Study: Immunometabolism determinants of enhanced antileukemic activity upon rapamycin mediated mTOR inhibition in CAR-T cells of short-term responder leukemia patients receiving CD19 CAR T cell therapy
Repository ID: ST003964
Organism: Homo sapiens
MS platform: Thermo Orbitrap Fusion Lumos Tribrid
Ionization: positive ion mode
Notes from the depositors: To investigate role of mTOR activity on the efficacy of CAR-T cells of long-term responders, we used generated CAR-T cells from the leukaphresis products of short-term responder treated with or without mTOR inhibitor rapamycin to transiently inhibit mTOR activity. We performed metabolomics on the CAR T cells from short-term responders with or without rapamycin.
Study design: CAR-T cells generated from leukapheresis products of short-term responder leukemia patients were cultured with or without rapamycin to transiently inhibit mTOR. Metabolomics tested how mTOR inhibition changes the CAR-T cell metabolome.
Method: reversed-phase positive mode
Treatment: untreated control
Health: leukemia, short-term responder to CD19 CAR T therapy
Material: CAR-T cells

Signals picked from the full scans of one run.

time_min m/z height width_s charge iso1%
0.84 143.9590 3.1e5 10 - -
0.86 105.0032 1.5e6 2 - -
0.86 118.9426 1.0e6 7 - -
0.86 389.1117 5.1e5 51 1 32
0.86 373.0805 4.0e5 19 - -
0.86 136.9532 3.0e5 12 - -
0.87 112.0062 1.1e6 2 - -
0.87 132.9981 9.3e5 2 - -
0.87 100.0243 5.4e5 2 - -
0.87 224.0634 3.8e5 18 - -
0.87 107.0008 3.3e5 2 - -
0.87 375.0954 3.3e5 19 - -
0.87 225.0607 3.2e5 15 - -
0.88 135.9454 1.8e6 13 - -
0.88 102.9702 3.6e5 5 - -
0.88 149.0449 2.9e5 55 - -
0.89 118.9426 9.6e5 2 - -
0.89 195.1227 4.8e5 50 - -
0.91 245.2296 8.0e5 16 - -
0.91 137.1325 6.6e5 7 1 12
0.92 163.9403 1.4e6 14 - -
0.92 218.9838 6.1e5 5 - -
0.92 107.9504 3.9e5 6 - -
0.92 123.0403 3.7e5 6 - -
0.92 144.9611 3.6e5 13 - -
0.93 111.0095 1.7e6 6 - -
0.93 156.0142 1.2e6 6 1 11
0.93 152.0360 8.3e5 6 1 12
0.93 146.0299 6.8e5 7 1 15
0.93 131.1178 5.6e5 6 - -
0.93 241.9997 4.5e5 6 - -
0.93 133.9990 3.0e5 6 - -
0.93 143.9968 2.9e5 48 - -
0.94 125.9863 1.1e6 6 - -
0.94 100.0244 8.4e5 5 1 14
0.94 102.9703 5.3e5 5 - -
0.94 114.9876 3.6e5 6 - -
0.95 146.1652 1.3e6 7 - -
0.96 318.9375 5.5e5 3 - -
0.96 386.9247 4.3e5 2 - -
0.96 454.9125 4.3e5 3 - -
0.96 268.9606 3.2e5 2 - -
0.97 253.9096 5.7e5 3 - -
0.97 470.2706 5.5e5 4 - -
0.97 147.1128 3.8e5 5 - -
0.98 140.0682 9.1e5 6 - -
0.98 220.9348 4.8e5 5 - -
0.98 206.9546 4.5e5 2 - -
0.98 216.9227 3.7e5 4 - -
0.99 952.8180 2.2e6 7 - -
0.99 691.8664 1.8e6 5 - -
0.99 589.8852 1.2e6 5 1 47
0.99 696.8453 7.5e5 6 1 72
0.99 288.9217 7.4e5 6 - -
0.99 629.8615 5.6e5 2 - -
0.99 492.8832 5.3e5 4 - -
0.99 440.8695 3.9e5 3 - -
0.99 251.1255 3.3e5 3 - -
1.00 657.8728 1.9e6 5 - -
1.00 759.8539 1.6e6 5 - -
1.00 895.8275 1.4e6 6 2 54
1.00 963.8140 1.3e6 5 - -
1.00 832.8200 7.2e5 4 - -
1.00 726.3615 6.5e5 5 2 100
1.00 862.3356 6.4e5 4 2 98
1.00 964.3161 6.2e5 4 - -
1.00 692.3677 6.2e5 5 - -
1.00 1039.7897 6.2e5 5 - -
1.00 1032.3038 6.1e5 2 - -
1.00 972.8036 5.1e5 4 - -
1.00 356.9087 5.0e5 4 - -
1.00 682.8689 5.0e5 4 - -
1.00 304.8948 4.6e5 4 - -
1.00 201.0734 4.3e5 5 - -
1.01 725.8602 2.2e6 5 1 29
1.01 827.8410 1.6e6 5 - -
1.01 623.8790 1.6e6 5 - -
1.01 793.8476 1.5e6 5 1 44
1.01 767.8408 1.1e6 5 - -
1.01 1167.7717 1.1e6 5 - -
1.01 665.8603 1.0e6 4 - -
1.01 733.8476 9.1e5 5 - -
1.01 869.8229 8.1e5 5 - -
1.01 903.8156 7.7e5 5 - -
1.01 1040.7915 7.6e5 3 - -
1.01 631.8664 7.3e5 5 - -
1.01 828.3422 6.8e5 4 - -
1.01 628.8578 6.8e5 5 - -
1.01 1073.7832 6.6e5 2 - -
1.01 998.3093 6.3e5 4 - -
1.01 930.3233 6.0e5 4 - -
1.01 658.3739 5.9e5 4 - -
1.01 560.8705 5.5e5 4 - -
1.01 156.9484 4.8e5 4 - -
1.01 901.8097 4.7e5 2 - -
1.01 410.9173 4.2e5 4 - -
1.02 861.8350 2.2e6 6 1 29
1.02 1269.7583 1.2e6 4 - -
1.02 424.8958 7.6e5 5 - -
1.02 794.3484 7.0e5 5 - -
1.02 764.8332 5.8e5 5 - -
1.02 1126.1188 4.0e5 2 - -
1.03 929.8219 1.8e6 7 - -
1.03 1337.7441 1.1e6 5 - -
1.03 801.8346 1.0e6 5 - -
1.03 760.3546 7.4e5 5 - -
1.03 1247.0956 7.3e5 2 - -
1.03 937.8092 7.1e5 4 - -
1.03 176.1224 5.3e5 5 - -
1.04 601.8850 2.1e6 5 - -
1.04 1133.7834 1.9e6 5 - -
1.04 1274.7484 1.7e6 4 - -
1.04 1088.4586 1.5e6 5 - -
1.04 1275.0819 1.2e6 4 - -
1.04 1388.0599 1.1e6 4 - -
1.04 1088.7918 9.8e5 5 - -
1.04 699.8540 9.7e5 5 - -
1.04 907.1608 9.3e5 4 - -
1.04 1190.0904 7.9e5 5 - -
1.04 1410.7231 7.9e5 4 - -
1.04 1005.7969 7.5e5 4 - -
1.04 217.1048 7.1e5 8 - -
1.04 884.4984 6.0e5 4 - -
1.05 540.8833 2.0e6 5 - -
1.05 251.1602 2.0e6 9 - -
1.05 1416.7276 1.6e6 4 - -
1.05 1201.4358 1.4e6 5 - -
1.05 1043.1347 1.3e6 5 - -
1.05 1031.8007 1.3e6 6 - -
1.05 958.1424 1.3e6 3 - -
1.05 1099.7844 1.2e6 6 - -
1.05 1184.7654 1.2e6 5 - -
1.05 1484.7107 1.0e6 4 - -
1.05 1207.4279 9.7e5 4 - -
1.05 1189.7573 9.6e5 3 - -
1.05 1111.4554 7.9e5 5 3 307
1.05 209.0784 7.8e5 7 - -
1.05 533.3968 7.6e5 5 - -
1.05 1013.7839 7.2e5 4 - -
1.05 597.8733 6.1e5 5 - -
1.06 934.8127 2.0e6 4 - -
1.06 1247.2628 2.0e6 5 - -
1.06 1119.2751 1.9e6 5 2 84
1.06 1156.1106 1.8e6 5 - -
1.06 1281.2567 1.8e6 4 - -
1.06 1297.4111 1.6e6 4 - -
1.06 975.1469 1.4e6 5 - -
1.06 1099.4412 1.4e6 4 - -
1.06 1224.0992 1.3e6 4 - -
1.06 1269.4224 1.2e6 4 - -
1.06 855.3134 1.2e6 5 - -
1.06 1156.4449 1.1e6 4 - -
1.06 1134.1176 1.1e6 4 - -
1.06 940.1374 1.1e6 3 - -
1.06 1059.2752 9.3e5 4 2 103
1.07 1116.4466 2.2e6 4 - -
1.07 1111.1206 2.2e6 3 - -
1.07 980.4716 2.1e6 4 - -
1.07 1144.0992 2.1e6 3 - -
1.07 1003.1349 2.1e6 4 - -
1.07 1356.7295 2.1e6 4 - -
1.07 1048.7923 2.0e6 2 - -
1.07 1262.7353 2.0e6 4 - -
1.07 1139.1073 2.0e6 4 - -
1.07 1390.7220 2.0e6 4 - -
1.07 1160.7541 1.9e6 4 - -
1.07 985.4621 1.9e6 4 - -
1.07 1020.4726 1.7e6 5 3 96
1.07 1053.4487 1.7e6 5 - -
1.07 1071.4557 1.7e6 2 - -
1.07 884.1629 1.6e6 4 - -
1.07 1234.7449 1.6e6 4 - -
1.07 912.1506 1.5e6 4 - -
1.07 1325.3985 1.5e6 2 - -
1.07 985.7967 1.5e6 2 - -
1.07 1289.2432 1.5e6 3 - -
1.07 584.8625 1.4e6 4 - -
1.07 1365.3974 1.4e6 3 - -
1.07 1094.1173 1.4e6 4 - -
1.07 685.3457 1.4e6 3 2 86
1.07 952.4846 1.4e6 5 - -
1.07 980.8040 1.4e6 4 - -
1.07 1076.4470 1.4e6 4 - -
1.07 923.3012 1.3e6 3 2 163
1.07 1116.7775 1.3e6 4 - -
1.07 1323.2374 1.2e6 4 - -
1.07 1383.2379 1.2e6 4 - -
1.07 1003.4669 1.2e6 5 - -
1.07 1031.1206 1.2e6 4 - -
1.07 935.1468 1.1e6 4 - -
1.07 100.7582 1.1e6 5 - -
1.07 1289.7425 1.0e6 4 - -
1.07 917.4741 9.8e5 3 - -
1.07 1349.2428 9.5e5 4 - -
1.07 1424.7169 9.4e5 4 - -
1.07 1235.0818 9.1e5 4 - -
1.07 1025.2827 9.1e5 3 - -
1.07 312.9111 8.2e5 4 - -
1.08 394.0837 2.0e6 10 - -
1.08 1315.2516 1.8e6 5 - -
1.08 575.3775 1.6e6 4 2 93
1.08 651.3519 1.4e6 3 - -
1.08 395.0805 1.3e6 8 - -
1.08 957.2934 1.2e6 3 2 175
1.10 394.8741 2.2e6 5 - -
1.10 870.7872 1.7e6 4 - -
1.10 794.8138 1.6e6 4 - -
1.10 678.7967 1.6e6 3 - -
1.10 106.9505 1.5e6 6 - -
1.10 181.0836 8.7e5 11 - -
1.11 726.8272 2.2e6 2 - -
1.11 530.8497 2.0e6 4 - -
1.11 338.8607 1.7e6 2 - -
1.11 938.7748 1.7e6 2 - -
1.12 674.8149 1.6e6 3 - -
1.12 279.0592 1.6e6 3 - -
1.12 374.8580 1.4e6 2 - -
1.13 543.1502 2.1e6 2 - -
1.13 112.8957 1.7e6 3 - -
1.14 540.9299 1.7e6 3 - -
1.14 169.0584 1.3e6 4 - -
1.14 357.0025 1.3e6 2 - -
1.14 191.0403 1.2e6 3 - -
1.14 240.8599 1.2e6 2 - -
1.14 716.8004 1.1e6 2 - -
1.15 260.8623 1.8e6 2 - -
1.15 400.8059 1.8e6 2 - -
1.15 158.9220 1.3e6 10 - -
1.15 140.9036 1.3e6 2 - -
1.15 344.8443 1.1e6 2 - -
1.15 379.0019 1.1e6 2 - -
1.15 580.9456 9.4e5 3 - -
1.15 402.8031 8.9e5 2 - -
1.15 358.8212 8.4e5 2 - -
1.15 227.9446 6.1e5 2 - -
1.15 416.7799 4.8e5 2 - -
1.16 404.8475 2.1e6 7 - -
1.16 522.9871 2.0e6 3 - -
1.16 381.0465 1.4e6 3 - -
1.16 289.9449 1.1e6 4 - -
1.16 214.0062 1.1e6 3 - -
1.16 271.9649 1.0e6 2 - -
1.16 333.9650 1.0e6 3 - -
1.16 322.8626 9.6e5 2 - -
1.16 359.0647 8.0e5 3 - -
1.16 124.9374 7.1e5 7 - -
1.16 420.8217 4.0e5 7 - -
1.16 522.7622 3.9e5 2 - -
1.16 249.9828 3.9e5 2 - -
1.16 498.7827 3.6e5 2 - -
1.16 478.7801 3.3e5 2 - -
1.16 538.9610 3.2e5 2 - -
1.17 311.9833 1.3e6 4 - -
1.17 501.0054 1.2e6 3 - -
1.17 143.9881 9.3e5 4 - -
1.17 265.1117 9.1e5 3 - -
1.17 642.9458 9.0e5 2 - -
1.17 409.9035 5.5e5 4 - -
1.17 244.8963 5.3e5 9 - -
1.17 326.0141 5.1e5 4 - -
1.17 332.0385 4.8e5 4 - -
1.17 762.9037 4.6e5 2 - -
1.17 453.9239 4.5e5 4 - -
1.17 431.9419 4.5e5 4 - -
1.17 620.9641 4.2e5 3 - -
1.17 560.7824 3.2e5 4 - -
1.17 207.9982 3.0e5 4 - -
1.18 352.1647 1.2e6 2 - -
1.18 290.0013 8.2e5 4 - -
1.18 310.0568 6.6e5 5 - -
1.18 409.9601 5.8e5 4 - -
1.18 152.0318 5.8e5 4 - -
1.18 644.7650 3.5e5 10 - -
1.18 529.8619 3.2e5 2 - -
1.18 740.9219 3.0e5 2 - -
1.19 205.0682 1.1e6 6 - -
1.19 270.0641 7.9e5 4 - -
1.19 137.1324 5.9e5 5 - -
1.19 100.9884 4.3e5 8 - -
1.19 102.0549 3.4e5 4 - -
1.20 196.9611 2.1e6 8 - -
1.20 240.9250 1.6e6 10 - -
1.20 323.0114 1.5e6 6 1 10
1.20 261.0369 1.0e6 4 1 8
1.20 309.1295 6.6e5 5 - -
1.20 288.0749 5.7e5 4 - -
1.20 400.0508 4.5e5 5 - -
1.21 278.8808 1.5e6 10 - -
1.21 360.8837 7.1e5 8 - -
1.21 338.9017 5.9e5 8 - -
1.22 502.8243 1.6e6 10 - -
1.22 578.8192 3.7e5 7 - -
1.22 720.7595 3.4e5 8 - -
1.23 622.7830 1.2e6 10 - -
1.23 398.8395 8.6e5 10 - -
1.23 742.7415 7.9e5 9 - -
1.23 123.0804 4.5e5 7 - -
1.23 249.1558 4.2e5 3 - -
1.23 638.7567 3.3e5 8 - -
1.23 764.7230 3.2e5 9 - -
1.23 698.7776 3.1e5 7 - -
1.24 600.8012 9.0e5 10 - -
1.24 310.1135 7.9e5 5 1 14
1.24 347.0940 7.2e5 5 - -
1.24 458.8606 5.0e5 8 - -
1.24 518.7982 4.6e5 11 - -
1.24 203.1502 4.2e5 5 - -
1.24 862.6994 3.8e5 9 - -
1.24 332.0952 3.8e5 7 - -
1.24 369.0759 3.3e5 5 - -
1.24 292.1029 3.1e5 5 - -
1.28 427.0950 1.1e6 5 1 18
1.28 449.0771 4.4e5 5 1 16
1.29 138.0525 7.9e5 4 - -
1.29 214.0512 3.9e5 5 - -
1.30 354.1693 4.1e5 4 - -
1.31 137.1325 7.4e5 10 1 11
1.31 134.0267 4.6e5 3 - -
1.32 172.9564 3.7e5 10 - -
1.34 346.0410 2.1e6 6 1 9
1.34 134.0270 9.3e5 4 - -
1.34 368.0230 7.1e5 5 1 13
1.34 112.0505 3.6e5 6 - -
1.34 487.9816 3.3e5 6 - -
1.35 134.1176 5.3e5 4 - -
1.35 227.2191 3.3e5 35 - -
1.37 131.9298 7.0e5 15 - -
1.37 149.9404 2.9e5 20 - -
1.38 141.0910 4.1e5 211 - -
1.38 144.1019 3.1e5 4 - -
1.39 116.9661 5.9e5 4 - -
1.39 128.9507 2.9e5 4 - -
1.40 224.0634 5.3e5 34 - -
1.40 269.2486 4.6e5 207 - -
1.41 123.0804 5.2e5 17 - -
1.41 229.1185 5.1e5 4 - -
1.42 118.1226 3.1e5 6 - -
1.43 135.9453 1.2e6 4 - -
1.43 113.9637 1.0e6 4 - -
1.43 118.9426 7.1e5 4 - -
1.44 193.9300 6.6e5 22 - -
1.44 238.9278 6.1e5 11 - -
1.44 196.9326 4.1e5 15 - -
1.44 139.0753 2.9e5 20 - -
1.46 137.1325 6.4e5 5 - -
1.46 136.0618 5.3e5 6 - -
1.46 172.9523 3.1e5 14 - -
1.47 157.0107 1.5e6 3 - -
1.47 152.0567 9.4e5 4 - -
1.47 215.9117 4.9e5 16 - -
1.48 113.9637 1.1e6 3 - -
1.49 278.1234 2.0e6 5 1 11
1.49 178.9928 1.0e6 5 - -
1.49 260.1129 9.5e5 5 1 13
1.49 375.0954 3.9e5 36 - -
1.50 116.9662 1.0e6 6 - -
1.51 146.0924 1.2e6 4 - -
1.51 152.0473 5.8e5 18 - -
1.51 589.0441 3.9e5 9 1 23
1.52 125.9864 5.7e5 10 - -
1.52 160.1332 5.2e5 5 - -
1.53 113.9636 1.5e6 5 - -
1.53 116.9662 1.0e6 7 - -
1.53 277.1031 7.0e5 4 - -
1.54 137.1324 6.6e5 7 - -
1.54 191.0485 4.5e5 4 - -
1.55 225.0607 4.7e5 34 - -
1.56 142.9480 1.4e6 3 - -
1.56 170.0423 6.0e5 5 - -
1.56 139.0502 3.2e5 5 - -
1.56 226.0613 3.2e5 6 - -
1.56 403.1618 3.1e5 3 - -
1.57 170.1003 1.5e6 4 - -
1.57 127.1333 1.4e6 4 - -
1.57 192.0325 6.9e5 7 - -
1.57 251.2658 5.0e5 4 - -
1.57 273.2478 3.5e5 4 - -
1.57 290.0594 3.1e5 4 - -
1.57 692.1914 3.0e5 5 - -
1.58 560.0786 9.4e5 9 1 19
1.58 630.0706 7.9e5 5 1 21
1.58 733.2178 4.8e5 4 - -
1.59 652.0523 3.4e5 5 - -
1.60 139.9822 1.9e6 15 - -
1.60 608.0888 6.5e5 12 1 26
1.60 466.9838 3.3e5 5 - -
1.60 271.0589 2.9e5 4 - -
1.61 357.0671 1.4e6 36 - -
1.61 118.9426 1.2e6 11 - -
1.61 369.0070 8.3e5 5 - -
1.61 162.0761 5.7e5 4 - -
1.61 490.0114 4.4e5 5 - -
1.61 445.0024 3.6e5 4 - -
1.61 476.9387 3.3e5 4 - -
1.62 153.1274 1.2e6 188 - -
1.62 671.0605 7.7e5 4 - -
1.62 225.0431 4.6e5 34 - -
1.62 362.9994 3.2e5 4 - -
1.63 245.2296 1.0e6 35 - -
1.63 423.9604 8.5e5 4 - -
